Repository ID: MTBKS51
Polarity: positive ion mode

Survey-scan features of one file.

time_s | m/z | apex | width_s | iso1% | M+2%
256 | 669.194 | 9.3e1 | 4 | 33 | -
256 | 361.089 | 9.2e1 | 3 | - | -
256 | 376.042 | 8.5e1 | 4 | - | -
256 | 991.302 | 6.9e1 | 3 | - | -
256 | 290.080 | 6.0e1 | 4 | - | -
256 | 109.029 | 5.7e1 | 3 | - | -
256 | 301.973 | 5.6e1 | 4 | - | -
256 | 497.099 | 4.2e1 | 2 | - | -
256 | 105.019 | 3.8e1 | 3 | - | -
256 | 305.120 | 6.6e1 | 3 | - | -
257 | 449.099 | 9.0e1 | 3 | - | -
257 | 1361.313 | 4.6e1 | 3 | - | -
257 | 1362.334 | 3.7e1 | 2 | - | -
258 | 186.958 | 7.6e1 | 20 | - | -
258 | 519.187 | 6.7e1 | 3 | - | -
259 | 537.195 | 5.8e1 | 3 | - | -
259 | 625.166 | 5.0e1 | 3 | - | -
259 | 520.179 | 4.4e1 | 4 | - | -
260 | 237.189 | 7.4e1 | 3 | - | -
260 | 741.206 | 7.0e1 | 3 | - | -
261 | 741.195 | 5.8e1 | 4 | - | -
261 | 772.245 | 1.1e2 | 3 | 34 | -
262 | 130.968 | 9.9e1 | 59 | - | -
262 | 369.186 | 7.5e1 | 3 | - | -
262 | 481.129 | 4.8e1 | 2 | - | -
262 | 151.074 | 3.7e1 | 5 | - | -
262 | 351.171 | 3.6e1 | 3 | - | -
262 | 482.129 | 3.4e1 | 2 | - | -
263 | 207.138 | 9.6e1 | 4 | - | -
263 | 189.129 | 4.4e1 | 4 | - | -
263 | 109.066 | 4.0e1 | 3 | - | -
263 | 443.294 | 8.3e1 | 4 | 30 | -
265 | 512.197 | 8.8e1 | 7 | - | -
266 | 207.065 | 3.5e1 | 12 | - | -
266 | 426.074 | 4.6e1 | 3 | - | -
266 | 401.118 | 4.2e1 | 2 | - | -
266 | 534.979 | 3.9e1 | 3 | - | -
267 | 455.021 | 1.2e2 | 4 | - | -
267 | 799.320 | 1.2e2 | 4 | 41 | -
267 | 130.065 | 8.3e1 | 4 | - | -
